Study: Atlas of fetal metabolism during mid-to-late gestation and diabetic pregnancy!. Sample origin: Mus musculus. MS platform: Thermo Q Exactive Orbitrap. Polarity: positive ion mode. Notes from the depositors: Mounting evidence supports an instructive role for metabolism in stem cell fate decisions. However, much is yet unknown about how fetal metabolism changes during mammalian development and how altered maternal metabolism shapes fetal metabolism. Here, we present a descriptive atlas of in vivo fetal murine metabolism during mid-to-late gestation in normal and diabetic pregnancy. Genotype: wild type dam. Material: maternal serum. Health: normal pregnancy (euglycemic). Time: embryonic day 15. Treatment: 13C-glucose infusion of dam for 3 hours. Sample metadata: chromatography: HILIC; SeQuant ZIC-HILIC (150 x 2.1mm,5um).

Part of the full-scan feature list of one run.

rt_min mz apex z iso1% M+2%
21.78 212.1742 4.3e4 - - -
21.78 142.0051 2.9e4 - - -
21.78 173.0803 6.5e3 - - -
21.78 198.0159 6.2e3 - - -
21.78 215.1016 5.9e3 - - -
21.78 253.9661 5.8e3 - - -
21.78 332.0521 5.0e3 - - -
21.78 205.1176 4.8e3 - - -
21.78 236.9974 4.7e3 - - -
21.78 380.8958 4.2e3 - - -
21.78 338.9063 4.1e3 - - -
21.78 315.1478 3.6e3 - - -
21.84 195.9822 5.4e4 - - -
21.84 260.9421 8.1e3 - - -
21.84 171.1718 5.6e3 - - -
21.84 198.9425 5.6e3 - - -
21.84 171.0882 5.2e3 - - -
21.90 277.9563 2.5e4 - - -
21.90 111.0804 4.1e3 - - -
21.90 191.1271 3.5e3 - - -
21.95 250.9931 7.9e4 - - -
21.95 174.0003 5.2e4 - - -
21.95 195.9765 2.2e4 - - -
21.95 120.0234 1.9e4 - - -
21.95 156.0022 1.9e4 - - -
21.95 200.9315 1.3e4 - - -
21.95 222.9453 1.3e4 - - -
21.95 251.9923 8.6e3 - - -
21.95 254.0625 5.0e3 - - -
21.95 118.0722 4.5e3 - - -
22.01 300.9217 2.1e4 - - -
22.01 158.0000 4.3e3 - - -
22.01 145.0490 4.0e3 - - -
22.01 145.0853 3.8e3 - - -
22.07 164.0241 6.1e3 - - -
22.07 159.1012 4.6e3 - - -
22.07 216.1225 3.9e3 - - -
22.13 139.0289 1.2e4 - - -
22.13 437.8938 8.2e3 - - -
22.13 129.0907 6.8e3 - - -
22.13 297.9245 5.2e3 - - -
22.13 96.0237 5.2e3 - - -
22.18 212.0501 6.9e3 - - -
22.18 139.9817 3.9e3 - - -
22.24 274.9929 5.1e4 - - -
22.24 95.0397 1.6e4 - - -
22.24 274.9583 1.2e4 - - -
22.24 256.9824 1.2e4 - - -
22.24 81.0174 7.1e3 - - -
22.24 380.8960 4.7e3 - - -
22.24 315.1480 3.9e3 - - -
22.30 311.9435 1.6e4 - - -
22.30 294.0238 1.5e4 - - -
22.30 352.9698 1.1e4 - - -
22.30 212.0736 1.0e4 - - -
22.30 252.9898 5.6e3 - - -
22.30 336.9508 5.5e3 - - -
22.30 139.0749 4.9e3 - - -
22.30 172.1690 4.2e3 - - -
22.36 119.0394 1.3e5 - - -
22.36 199.9794 1.7e4 - - -
22.36 182.0283 7.0e3 - - -
22.36 222.9131 6.8e3 - - -
22.36 445.0533 6.2e3 - - -
22.36 271.0891 5.9e3 - - -
22.36 200.9501 5.8e3 - - -
22.41 351.9357 7.4e4 - - -
22.41 346.9804 6.8e4 1 16 10
22.41 233.9667 3.7e4 - - -
22.41 269.0035 3.3e4 - - -
22.41 121.0186 2.8e4 - - -
22.41 373.9434 2.5e4 - - -
22.41 174.0127 1.1e4 - - -
22.41 450.0085 9.5e3 - - -
22.41 138.0701 7.7e3 - - -
22.41 379.8982 6.3e3 - - -
22.41 210.0605 6.3e3 - - -
22.41 275.9921 6.0e3 - - -
22.41 349.0659 4.8e3 - - -
22.41 231.0215 4.5e3 - - -
22.41 176.9609 4.4e3 - - -
22.41 196.1172 4.4e3 - - -
22.41 460.8597 4.3e3 - - -
22.41 101.0598 4.1e3 - - -
22.41 171.0532 3.7e3 - - -
22.47 212.0573 1.7e4 - - -
22.47 334.9595 7.5e3 - - -
22.47 295.9658 5.7e3 - - -
22.47 176.1274 5.0e3 - - -
22.47 160.0598 4.7e3 - - -
22.47 213.9949 4.6e3 - - -
22.47 252.9769 4.5e3 - - -
22.47 118.0511 4.3e3 - - -
22.47 186.1062 3.7e3 - - -
22.53 191.0268 8.3e3 - - -
22.53 138.0545 4.7e3 - - -
22.58 308.9983 8.0e3 - - -
22.58 152.0701 4.7e3 - - -
22.58 300.2002 4.3e3 - - -
22.64 567.9779 3.6e3 - - -
22.70 135.0663 1.8e4 - - -
22.70 198.0964 1.3e4 - - -
22.70 342.1683 5.0e3 - - -
22.75 256.0579 5.4e4 - - -
22.75 212.0119 4.0e4 - - -
22.75 212.0325 2.2e4 - - -
22.75 166.9744 1.7e4 - - -
22.75 126.0523 1.6e4 - - -
22.75 340.0399 1.2e4 - - -
22.75 419.8908 8.3e3 - - -
22.81 257.1522 6.2e4 - - -
22.81 452.8785 2.8e4 - - -
22.81 296.0502 1.4e4 - - -
22.81 536.8605 1.3e4 - - -
22.87 212.0602 4.4e4 - - -
22.87 304.2470 3.7e4 - - -
22.87 212.1258 3.3e4 - - -
22.87 212.1047 3.2e4 - - -
22.87 406.2206 2.9e4 - - -
22.87 339.2627 2.7e4 - - -
22.87 318.9373 2.5e4 - - -
22.87 213.0936 2.3e4 - - -
22.87 350.3248 2.0e4 - - -
22.87 293.2210 1.9e4 - - -
22.87 316.2832 1.8e4 - - -
22.87 258.2053 1.7e4 - - -
22.87 310.1998 1.7e4 - - -
22.87 249.1843 1.6e4 - - -
22.87 227.1994 1.4e4 - - -
22.87 428.2737 1.4e4 - - -
22.87 313.1888 1.4e4 - - -
22.87 438.3768 1.3e4 - - -
22.87 460.2671 1.2e4 - - -
22.87 424.3615 1.1e4 - - -
22.87 218.9355 1.1e4 - - -
22.87 278.9021 1.0e4 - - -
22.87 140.9586 9.7e3 - - -
22.87 541.0410 8.1e3 - - -
22.92 279.1579 2.2e5 1 17 -
22.92 432.2362 1.4e5 1 27 -
22.92 290.2677 1.4e5 1 16 -
22.92 278.2103 1.0e5 1 20 -
22.92 415.2097 6.9e4 1 28 -
22.92 117.0698 6.3e4 - - -
22.92 295.2368 5.6e4 - - -
22.92 330.1685 4.8e4 1 21 -
22.92 296.2572 4.8e4 - - -
22.92 212.1293 3.9e4 - - -
22.92 258.2417 3.7e4 - - -
22.92 332.2780 3.4e4 - - -
22.92 401.2459 3.2e4 - - -
22.92 122.0810 3.2e4 - - -
22.92 288.2520 3.1e4 - - -
22.92 405.1978 2.8e4 - - -
22.92 212.0100 2.8e4 - - -
22.92 231.1154 2.7e4 - - -
22.92 222.1481 2.6e4 - - -
22.92 318.2989 2.6e4 - - -
22.92 396.9117 2.5e4 - - -
22.92 313.9819 2.5e4 - - -
22.92 315.2516 2.5e4 - - -
22.92 423.2473 2.3e4 - - -
22.92 215.0932 2.3e4 - - -
22.92 244.2261 2.3e4 - - -
22.92 330.2160 2.2e4 - - -
22.92 267.2053 2.1e4 - - -
22.92 200.1638 2.0e4 - - -
22.92 216.1951 2.0e4 - - -
22.92 262.2367 1.9e4 - - -
22.92 353.2647 1.9e4 - - -
22.92 297.1586 1.9e4 - - -
22.92 214.1793 1.8e4 - - -
22.92 358.1995 1.8e4 - - -
22.92 370.2320 1.8e4 - - -
22.92 447.9116 1.7e4 - - -
22.92 394.3511 1.7e4 - - -
22.92 166.0858 1.7e4 - - -
22.92 545.9963 1.7e4 - - -
22.92 261.1586 1.6e4 - - -
22.92 306.2988 1.6e4 - - -
22.92 257.2211 1.6e4 - - -
22.92 310.2361 1.5e4 - - -
22.92 246.1954 1.5e4 - - -
22.92 449.9097 1.4e4 - - -
22.92 294.2052 1.4e4 - - -
22.92 316.1869 1.4e4 - - -
22.92 162.1120 1.4e4 - - -
22.92 212.0805 1.3e4 - - -
22.92 353.2054 1.3e4 - - -
22.92 230.2104 1.3e4 - - -
22.92 445.1629 1.3e4 - - -
22.92 174.1483 1.3e4 - - -
22.92 348.3094 1.2e4 - - -
22.92 328.2006 1.2e4 - - -
22.92 299.2569 1.1e4 - - -
22.92 286.2731 1.1e4 - - -
22.92 376.3405 1.1e4 - - -
22.92 432.8839 1.1e4 - - -
22.92 146.1170 1.1e4 - - -
22.92 177.1268 1.0e4 - - -
22.92 106.0863 9.8e3 - - -
22.92 253.1898 9.7e3 - - -
22.92 408.3670 9.5e3 - - -
22.92 482.4028 9.4e3 - - -
22.92 119.0854 9.3e3 - - -
22.92 283.2621 9.3e3 - - -
22.92 268.1896 9.2e3 - - -
22.98 228.1950 2.3e5 1 15 -
22.98 237.1952 1.9e5 1 14 -
22.98 238.1792 7.7e4 1 15 -
22.98 250.1792 6.7e4 1 18 -
22.98 224.2001 5.5e4 - - -
22.98 228.2314 5.2e4 - - -
22.98 212.1766 4.1e4 - - -
22.98 272.2573 4.0e4 - - -
22.98 200.2003 3.5e4 - - -
22.98 172.1690 3.3e4 - - -
22.98 186.1847 2.7e4 - - -
22.98 370.9803 2.3e4 - - -
22.98 300.2884 2.2e4 - - -
22.98 181.1329 2.2e4 - - -
22.98 225.1952 2.1e4 - - -
22.98 198.1847 1.7e4 - - -
22.98 241.0848 1.7e4 - - -
22.98 211.1686 1.6e4 - - -
22.98 251.1746 1.6e4 - - -
22.98 144.1378 1.5e4 - - -
22.98 212.1147 1.3e4 - - -
22.98 194.1533 1.3e4 - - -
22.98 255.2309 1.2e4 - - -
22.98 212.0725 1.2e4 - - -
22.98 170.1534 1.2e4 - - -
22.98 265.1901 1.2e4 - - -
22.98 242.2467 1.2e4 - - -
22.98 222.1842 1.1e4 - - -
22.98 212.1638 1.1e4 - - -
22.98 287.2207 1.0e4 - - -
22.98 240.1950 9.2e3 - - -
22.98 188.1640 8.2e3 - - -
22.98 232.1899 8.2e3 - - -
23.03 249.1951 1.2e5 1 19 -
23.03 256.2624 6.9e4 1 18 -
23.03 169.1330 6.1e4 - - -
23.03 338.3401 4.5e4 1 21 -
23.03 210.1847 3.5e4 - - -
23.03 220.1688 3.0e4 - - -
23.03 400.8858 2.9e4 - - -
23.03 214.2158 1.6e4 - - -
23.03 223.1796 1.5e4 - - -
23.03 234.1843 1.4e4 - - -
23.03 156.1378 1.4e4 - - -
23.03 161.0955 1.3e4 - - -
23.03 256.2259 1.2e4 - - -
23.03 264.2059 1.1e4 - - -
23.03 154.1221 1.1e4 - - -
23.03 230.1167 1.1e4 - - -
23.03 263.2107 9.1e3 - - -
23.09 151.0861 2.8e4 - - -
23.09 180.1013 2.2e4 - - -
23.09 616.1737 1.8e4 - - -
23.09 433.3551 1.7e4 - - -
23.09 162.0908 1.3e4 - - -
23.09 236.2000 1.3e4 - - -
23.09 168.1377 1.2e4 - - -
23.09 226.1217 1.1e4 - - -
23.09 179.1172 8.9e3 - - -
23.09 250.1906 6.9e3 - - -
23.14 220.1323 6.6e4 1 14 -
23.14 158.0959 2.7e4 - - -
23.14 181.1693 2.0e4 - - -
23.14 195.1850 2.0e4 - - -
23.14 226.1583 1.7e4 - - -
23.14 245.2002 1.3e4 - - -
23.14 139.1225 1.2e4 - - -
23.14 250.9867 1.0e4 - - -
23.14 195.1124 9.7e3 - - -
23.14 167.1537 8.7e3 - - -
23.14 261.1949 8.4e3 - - -
23.14 313.3196 8.3e3 - - -
23.14 125.1071 7.4e3 - - -
23.20 274.2727 3.4e5 1 17 -
23.20 246.2417 2.0e5 1 13 -
23.20 218.2106 6.1e4 1 12 -
23.20 144.0803 1.9e4 - - -
23.20 184.1689 1.7e4 - - -
23.20 219.1483 1.1e4 - - -
23.20 614.5684 8.4e3 - - -
23.20 212.0510 6.0e3 - - -
23.26 122.0598 8.2e4 - - -
23.26 315.0782 3.7e4 - - -
23.26 293.0963 8.8e3 - - -
23.26 130.0649 5.3e3 - - -
23.26 234.0901 5.1e3 - - -
23.26 85.0512 3.9e3 - - -
23.32 138.0657 1.8e4 - - -
23.32 198.0546 8.4e3 - - -
23.38 147.0548 6.2e3 - - -
23.38 188.0911 3.6e3 - - -
23.44 136.1117 9.5e3 - - -
23.49 178.9855 1.2e4 - - -
23.49 147.0759 1.1e4 - - -
23.49 298.3454 5.4e3 - - -
23.49 117.0908 3.5e3 - - -
23.55 193.0012 1.7e4 - - -
23.55 270.3141 6.8e3 - - -
23.55 642.5995 5.5e3 - - -
23.55 151.0319 5.0e3 - - -
23.55 124.0390 3.5e3 - - -
23.61 212.1108 5.3e3 - - -
23.61 213.1950 4.6e3 - - -
23.61 239.2357 3.8e3 - - -
23.61 131.1063 3.3e3 - - -
23.67 145.9849 5.7e3 - - -
23.67 462.1439 4.1e3 - - -
23.67 185.0914 3.5e3 - - -
23.67 205.1175 3.4e3 - - -
23.73 242.2830 2.0e4 - - -
23.79 214.2519 1.5e4 - - -
23.79 194.9965 6.8e3 - - -
23.79 180.9809 5.4e3 - - -
23.79 140.0701 3.3e3 - - -
23.86 347.0150 7.5e3 - - -
23.86 284.2844 3.7e3 - - -
23.91 200.9673 4.5e3 - - -
23.98 346.0185 9.6e3 - - -
23.98 500.8876 4.0e3 - - -
24.04 495.9321 4.8e3 - - -
24.10 244.2622 5.2e3 - - -
24.10 194.1535 4.7e3 - - -
24.16 874.7808 4.5e3 - - -
24.16 265.1649 3.3e3 - - -
24.22 346.0075 6.6e3 - - -
24.22 513.9427 3.8e3 - - -
24.22 444.8920 3.4e3 - - -
24.22 194.1283 3.3e3 - - -
24.28 258.2051 4.4e3 - - -
24.34 331.1716 4.1e3 - - -
24.40 201.1477 3.9e3 - - -
24.40 518.8979 3.8e3 - - -
24.46 230.1167 4.0e3 - - -
24.52 212.1157 6.4e3 - - -
24.52 192.1376 3.5e3 - - -
24.52 137.0956 3.3e3 - - -
24.58 209.0593 3.8e3 - - -
24.58 408.3663 3.7e3 - - -
24.58 344.0326 3.7e3 - - -
24.58 306.2985 3.4e3 - - -
24.64 247.2255 4.3e3 - - -
24.64 241.2152 3.7e3 - - -
24.64 268.1529 3.6e3 - - -
24.70 212.1780 2.0e4 - - -
24.70 231.1579 4.1e3 - - -
24.70 346.0299 3.9e3 - - -
24.70 239.2360 3.7e3 - - -
24.76 258.2778 5.0e3 - - -
24.76 444.8918 3.9e3 - - -
24.76 380.3349 3.5e3 - - -
24.76 452.3922 3.4e3 - - -
24.76 205.1075 3.3e3 - - -
24.81 154.1220 4.0e3 - - -
24.81 366.2087 3.4e3 - - -
24.88 257.2207 4.3e3 - - -
24.88 230.2102 3.7e3 - - -
24.93 332.3295 3.8e3 - - -
24.93 137.0244 3.5e3 - - -
24.93 196.1172 3.4e3 - - -
25.00 131.1063 3.7e3 - - -
25.11 424.3608 4.0e3 - - -
25.11 245.2097 3.9e3 - - -
25.11 199.1321 3.5e3 - - -
25.11 110.0601 3.4e3 - - -
25.18 319.1648 3.8e3 - - -
25.18 140.0700 3.7e3 - - -
25.18 288.1943 3.6e3 - - -
25.18 265.1649 3.6e3 - - -
25.18 150.1200 3.6e3 - - -
25.23 468.3870 3.4e3 - - -
25.29 230.2468 6.2e4 1 14 -
25.29 194.1535 4.6e3 - - -
25.29 257.2655 3.9e3 - - -
25.35 304.2982 1.1e4 - - -
25.35 89.0711 3.5e3 - - -
25.41 242.1740 4.1e3 - - -
25.41 208.1617 3.9e3 - - -
25.41 194.1281 3.9e3 - - -
25.41 122.0962 3.6e3 - - -
25.53 212.1781 2.7e4 - - -
25.53 159.1486 1.0e4 - - -
25.53 198.0962 3.9e3 - - -
25.53 241.1785 3.6e3 - - -
25.58 409.2425 6.3e3 - - -
25.58 192.1376 3.8e3 - - -
25.65 171.1059 6.3e3 - - -
25.65 309.3246 3.7e3 - - -
25.65 205.1174 3.6e3 - - -
25.70 370.1841 4.3e3 - - -
25.70 174.0754 3.8e3 - - -
25.70 199.0959 3.7e3 - - -
25.70 141.0653 3.7e3 - - -
25.76 202.2156 2.5e4 - - -
